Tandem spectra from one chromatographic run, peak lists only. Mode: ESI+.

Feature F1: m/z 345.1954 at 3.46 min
|Ion m/z|Height|
|-----|-----|
|343.1766|100|
|169.0779|10|
|345.1917|10|
|119.0555|9|
|159.0918|8|
|145.0775|8|
|267.1584|7|
|285.1715|7|
|133.0743|6|
|197.1106|6|
|93.0378|6|
|131.0557|5|
|161.0703|5|
|213.1049|5|
|149.0710|5|
|211.1290|5|
|143.0589|5|
|105.0389|5|
|239.1620|5|
|185.1107|4|
|167.0632|4|
|91.0209|4|

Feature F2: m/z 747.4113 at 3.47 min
|Ion m/z|Height|
|-----|-----|
|385.1903|100|
|386.1922|25|
|387.2034|17|
|399.2036|8|
|413.1828|8|
|371.1748|8|
|373.1902|7|
|383.1754|7|
|357.1957|7|
|355.1774|6|
|415.2003|6|
|483.2726|6|
|371.2073|5|
|339.1840|4|
|417.2149|4|
|427.2076|3|
|414.2002|3|
|397.1583|3|
|412.1854|3|
|388.2230|3|
|341.2001|3|
|355.2276|3|

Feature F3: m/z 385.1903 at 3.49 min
|Ion m/z|Height|
|-----|-----|
|385.1905|100|
|341.1924|6|
|327.1430|6|
|357.1925|5|
|359.1744|4|
|133.0732|4|
|367.1824|4|
|161.0752|4|
|383.1756|4|
|105.0377|3|
|147.0936|3|
|241.0936|3|
|163.0851|3|
|342.2078|2|
|310.1930|2|
|232.9529|2|
|227.1295|2|
|196.1050|2|
|265.0825|2|
|346.8782|2|
|185.0414|2|
|219.0729|2|

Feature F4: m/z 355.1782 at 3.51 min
|Ion m/z|Height|
|-----|-----|
|355.1776|100|
|353.1616|4|
|133.0735|3|
|91.0211|2|
|121.0721|2|
|147.0542|2|
|353.2007|2|
|143.0597|2|
|195.0870|2|
|209.1132|2|
|169.0797|2|
|95.0527|2|
|183.0983|2|
|147.0926|2|
|339.1801|2|
|159.0921|2|
|337.1648|1|
|161.0712|1|
|144.0696|1|
|131.0596|1|
|142.0539|1|
|197.0283|1|

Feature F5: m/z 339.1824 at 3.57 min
|Ion m/z|Height|
|-----|-----|
|339.1825|100|
|165.0686|16|
|159.0892|11|
|185.1094|10|
|203.0844|9|
|131.0600|8|
|243.0361|8|
|135.0865|7|
|157.0759|7|
|173.1102|7|
|68.9974|7|
|120.0609|7|
|121.0738|7|
|123.0111|7|
|119.0550|6|
|191.1200|6|
|155.0594|6|
|167.0605|6|
|177.0699|6|
|185.0707|6|
|114.9769|6|
|255.1587|6|

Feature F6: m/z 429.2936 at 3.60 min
|Ion m/z|Height|
|-----|-----|
|137.0329|100|
|175.0525|22|
|177.0694|18|
|201.0716|11|
|215.0872|11|
|138.0364|10|
|189.0686|9|
|243.1202|8|
|135.0893|7|
|203.0857|7|
|229.1040|6|
|163.0509|6|
|411.2806|6|
|161.0348|5|
|153.1032|5|
|109.0716|5|
|271.1552|4|
|217.1043|4|
|121.0710|4|
|107.0554|4|
|149.1065|4|
|325.2065|4|

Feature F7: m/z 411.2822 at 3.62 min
|Ion m/z|Height|
|-----|-----|
|137.0330|100|
|175.0525|41|
|215.0881|26|
|189.0694|23|
|201.0703|15|
|243.1206|15|
|177.0683|13|
|229.1050|13|
|161.0346|10|
|135.0904|9|
|203.0860|8|
|138.0364|8|
|411.2825|8|
|163.0520|7|
|109.0709|7|
|151.0497|6|
|107.0552|5|
|121.0724|5|
|271.1539|5|
|81.0351|5|
|217.1024|5|
|133.0747|5|

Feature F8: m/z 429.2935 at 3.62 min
|Ion m/z|Height|
|-----|-----|
|137.0328|100|
|177.0683|21|
|175.0527|20|
|201.0713|11|
|135.0899|10|
|189.0682|10|
|138.0372|10|
|215.0877|9|
|243.1195|7|
|109.0714|7|
|203.0859|7|
|95.0533|6|
|163.0513|6|
|147.0914|6|
|121.0716|6|
|176.0582|5|
|161.0352|5|
|411.2796|5|
|153.1025|5|
|107.0546|5|
|271.1552|5|
|149.0342|5|

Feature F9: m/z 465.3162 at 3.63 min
|Ion m/z|Height|
|-----|-----|
|137.0329|100|
|175.0523|24|
|177.0674|14|
|215.0870|13|
|201.0707|11|
|138.0368|11|
|189.0699|10|
|135.0897|9|
|229.1036|7|
|243.1205|7|
|107.0543|6|
|109.0710|6|
|161.0352|6|
|153.1029|6|
|203.0869|5|
|163.0514|5|
|151.0503|5|
|81.0351|4|
|121.0724|4|
|271.1543|4|
|149.1062|4|
|95.0533|4|

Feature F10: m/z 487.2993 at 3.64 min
|Ion m/z|Height|
|-----|-----|
|487.2990|100|
|485.2833|19|
|137.0321|2|
|469.2943|2|
|191.0498|1|
|119.0559|1|
|470.2888|1|
|93.0376|1|
|109.0738|1|
|234.1125|1|
|147.0923|1|
|175.0524|1|
|135.0900|1|
|367.2134|1|

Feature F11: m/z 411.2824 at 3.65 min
|Ion m/z|Height|
|-----|-----|
|137.0334|100|
|353.1630|38|
|175.0518|25|
|215.0887|22|
|243.1203|18|
|163.0509|15|
|107.0540|14|
|201.0720|13|
|95.0533|13|
|229.1019|12|
|189.0702|11|
|177.0721|10|
|109.0698|10|
|203.0879|9|
|147.0910|9|
|121.0737|8|
|138.0382|8|
|354.1655|8|
|411.2876|8|
|225.1064|8|
|151.0482|8|
|135.0530|7|

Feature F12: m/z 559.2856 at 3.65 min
|Ion m/z|Height|
|-----|-----|
|315.1080|100|
|383.1745|30|
|541.2759|21|
|316.1118|19|
|559.2860|18|
|384.1758|12|
|542.2784|11|
|527.2576|10|
|178.0658|9|
|481.2515|9|
|500.3362|8|
|499.2650|7|
|305.1599|7|
|293.1561|5|
|397.1941|5|
|237.0926|4|
|482.2523|4|
|500.2677|4|
|530.3458|4|
|193.0875|3|
|333.1912|3|
|377.2176|3|

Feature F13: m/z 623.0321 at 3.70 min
|Ion m/z|Height|
|-----|-----|
|623.0313|100|
|540.0037|88|
|477.9854|33|
|558.0157|29|
|393.9629|22|
|475.9886|22|
|455.9825|18|
|413.9700|15|
|415.9660|12|
|331.9441|10|
|541.0076|9|
|351.9505|8|
|457.9791|7|
|289.9300|5|
|290.9137|5|
|395.9597|4|
|478.9858|4|
|559.0152|4|

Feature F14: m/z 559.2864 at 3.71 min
|Ion m/z|Height|
|-----|-----|
|315.1088|100|
|305.1600|77|
|383.1726|75|
|237.0926|72|
|178.0636|64|
|559.2850|48|
|481.2526|43|
|541.2735|38|
|500.3302|35|
|542.2841|26|
|193.0879|21|
|384.1736|18|
|482.3204|18|
|192.0790|17|
|527.2634|15|
|179.0706|13|
|543.2902|13|
|377.2230|13|
|501.3469|12|
|557.2689|12|
|483.2555|11|
|222.0937|11|

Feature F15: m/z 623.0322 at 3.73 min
|Ion m/z|Height|
|-----|-----|
|623.0318|100|
|540.0043|72|
|477.9847|29|
|558.0149|25|
|475.9886|14|
|455.9816|14|
|393.9627|14|
|415.9644|10|
|413.9699|9|
|541.0066|8|
|351.9497|7|
|331.9416|7|
|289.9305|5|
|457.9776|4|

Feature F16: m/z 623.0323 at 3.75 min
|Ion m/z|Height|
|-----|-----|
|623.0314|100|
|540.0037|84|
|477.9843|32|
|558.0150|27|
|475.9892|18|
|393.9628|17|
|455.9828|14|
|415.9662|10|
|541.0070|10|
|413.9691|10|
|331.9441|8|
|351.9494|6|
|353.9435|5|
|457.9774|5|
|289.9306|5|
|290.9130|4|
|395.9579|4|

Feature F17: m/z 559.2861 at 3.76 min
|Ion m/z|Height|
|-----|-----|
|305.1590|100|
|559.2848|31|
|541.2750|19|
|481.2524|19|
|306.1626|18|
|237.0928|17|
|315.1070|12|
|499.2590|11|
|542.2809|8|
|289.0915|7|
|482.2572|7|
|377.2203|6|
|383.1757|6|
|397.1916|5|
|245.1320|4|
|251.1127|4|
|483.2629|4|
|543.2844|4|
|307.1642|3|
|365.1909|3|
|557.2748|3|
|260.0873|3|

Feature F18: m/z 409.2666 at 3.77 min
|Ion m/z|Height|
|-----|-----|
|201.0715|100|
|137.0339|47|
|175.0533|27|
|173.0759|23|
|213.0709|22|
|135.0897|21|
|241.1058|18|
|269.1370|18|
|161.0354|16|
|189.0688|15|
|227.0887|15|
|145.0770|14|
|215.0876|14|
|133.0733|13|
|161.1077|13|
|242.1108|13|
|173.1096|12|
|175.1257|11|
|119.0546|11|
|147.0925|11|
|177.0646|11|
|107.0557|11|

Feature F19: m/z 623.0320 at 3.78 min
|Ion m/z|Height|
|-----|-----|
|623.0319|100|
|540.0038|90|
|477.9850|32|
|558.0153|27|
|475.9893|21|
|393.9628|19|
|455.9827|16|
|413.9708|13|
|415.9655|12|
|541.0067|12|
|331.9431|10|
|351.9494|7|
|289.9299|6|
|457.9784|6|
|290.9147|4|
|353.9458|4|
|395.9596|4|
|269.9211|4|
|291.9235|4|
|478.9823|4|

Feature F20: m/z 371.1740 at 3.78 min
|Ion m/z|Height|
|-----|-----|
|325.1296|100|
|339.1451|25|
|326.1333|17|
|311.1497|9|
|188.0223|8|
|371.1726|8|
|369.1955|6|
|145.0756|4|
|340.1475|4|
|353.1626|4|
|197.1105|3|
|227.0829|3|
|203.1266|2|
|157.0777|2|
|327.1337|2|
|107.0546|2|
|121.0712|2|
|169.0780|2|

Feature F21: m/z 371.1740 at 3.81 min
|Ion m/z|Height|
|-----|-----|
|325.1289|100|
|339.1444|24|
|188.0233|16|
|326.1328|16|
|371.1732|13|
|311.1498|8|
|369.1920|7|
|227.0874|5|
|353.1586|5|
|131.0585|5|
|340.1505|4|
|253.1803|4|
|369.1600|4|
|143.0597|4|
|105.0393|4|
|203.1237|4|
|355.1786|3|
|183.0943|3|
|327.1350|3|
|157.0753|3|
|169.0772|3|
|313.1287|3|

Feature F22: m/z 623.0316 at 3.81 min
|Ion m/z|Height|
|-----|-----|
|623.0314|100|
|540.0032|80|
|477.9847|30|
|558.0143|25|
|475.9899|18|
|393.9634|18|
|455.9826|15|
|413.9688|11|
|415.9668|10|
|541.0060|9|
|331.9427|8|
|351.9507|6|
|457.9792|6|
|289.9301|5|
|290.9161|4|
|478.9839|4|

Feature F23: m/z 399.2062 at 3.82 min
|Ion m/z|Height|
|-----|-----|
|399.2051|100|
|381.1951|80|
|397.1904|21|
|339.1825|15|
|341.1985|12|
|382.1987|11|
|321.1701|11|
|319.1539|9|
|337.1658|8|
|171.0933|8|
|379.1779|5|
|197.1111|4|
|145.0736|4|
|183.0974|4|
|215.1250|4|
|169.0777|4|
|185.1112|4|
|253.1760|3|
|159.0922|3|
|340.1839|3|
|131.0586|3|
|155.0610|3|

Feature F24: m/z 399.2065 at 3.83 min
|Ion m/z|Height|
|-----|-----|
|399.2063|100|
|381.1939|42|
|339.1833|13|
|397.1948|10|
|382.1992|10|
|321.1705|8|
|341.2051|4|
|197.1107|4|
|133.0732|4|
|337.1650|3|
|119.0561|3|
|171.0988|3|
|159.0937|3|
|215.1228|3|
|185.1112|2|
|135.0906|2|
|319.1556|2|
|143.0600|2|
|281.1732|2|
|105.0409|2|
|357.1954|2|
|145.0763|2|

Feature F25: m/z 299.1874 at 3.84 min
|Ion m/z|Height|
|-----|-----|
|240.2152|100|
|145.0742|39|
|143.0593|34|
|197.1115|33|
|169.0781|32|
|119.0565|28|
|159.0928|26|
|155.0598|25|
|105.0398|24|
|157.0777|24|
|131.0569|22|
|95.0525|22|
|183.0954|20|
|133.0744|18|
|161.0723|18|
|175.0900|17|
|149.0699|16|
|171.0938|16|
|121.0729|15|
|173.0730|15|
|147.0903|14|
|91.0207|14|

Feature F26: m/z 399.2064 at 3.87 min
|Ion m/z|Height|
|-----|-----|
|399.2063|100|
|381.1950|23|
|339.1822|10|
|321.1712|10|
|382.1989|5|
|397.1911|3|
|197.1109|3|
|337.1678|2|
|340.1850|2|
|215.1262|2|
|341.1979|2|
|121.0725|1|
|322.1733|1|
|119.0562|1|
|145.0753|1|
|157.0781|1|
|131.0590|1|
|319.1512|1|
|159.0925|1|
|105.0404|1|
|281.1757|1|
|143.0587|1|

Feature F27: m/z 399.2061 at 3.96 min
|Ion m/z|Height|
|-----|-----|
|399.2066|100|
|339.1827|30|
|381.1966|18|
|321.1706|16|
|397.1853|6|
|281.1396|5|
|340.1855|5|
|341.1913|5|
|382.1948|4|
|131.0576|3|
|135.0864|3|
|183.0935|3|
|253.1774|3|
|115.9310|2|
|135.0519|2|
|145.0735|2|
|119.0543|2|
|322.1725|2|
|161.0727|2|
|197.1139|2|
|155.0635|2|
|143.0587|2|

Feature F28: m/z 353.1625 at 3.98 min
|Ion m/z|Height|
|-----|-----|
|353.1631|100|
|133.0756|9|
|185.1097|8|
|147.0909|7|
|159.0934|6|
|121.0360|6|
|155.0649|6|
|129.0416|5|
|157.0739|5|
|91.0220|5|
|97.0315|4|
|247.9164|4|
|149.0708|4|
|151.0857|4|
|161.0724|4|
|169.0795|4|
|271.9135|4|
|243.0545|4|
|100.9404|4|
|235.0965|4|
|75.0265|3|
|107.0517|3|

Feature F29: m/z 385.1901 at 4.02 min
|Ion m/z|Height|
|-----|-----|
|353.1615|100|
|385.1901|84|
|219.0809|49|
|345.1972|19|
|269.0986|17|
|354.1638|17|
|369.1957|17|
|149.0323|16|
|367.1799|16|
|285.1312|16|
|283.1173|13|
|161.0725|13|
|351.1794|11|
|149.0686|10|
|368.1869|9|
|315.1443|9|
|383.1766|8|
|241.1021|8|
|148.0590|8|
|341.1675|8|
|205.0617|8|
|355.1736|8|

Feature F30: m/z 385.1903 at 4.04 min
|Ion m/z|Height|
|-----|-----|
|385.1895|100|
|353.1604|82|
|219.0801|18|
|354.1649|18|
|369.1988|13|
|383.1754|13|
|241.1014|9|
|355.1715|8|
|351.1838|8|
|367.1777|7|
|95.0536|7|
|225.1109|6|
|285.1314|6|
|133.0736|6|
|368.1866|6|
|298.1391|6|
|158.0441|5|
|323.1833|5|
|327.1828|5|
|149.0734|5|
|149.0323|5|
|157.0778|5|

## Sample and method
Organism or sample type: Sarcophyton glaucum
Mass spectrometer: maXis
Sample: method: C18 reverse phase, ESI positive, maXis; material: soft coral tissue, dried; latitude and longitude as deposited: 7.27 N, 134.53 E; extract: dichloromethane-methanol (1:1); genotype: clade F
Data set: Sarcophyton coral samples from Palau
Keywords: coral
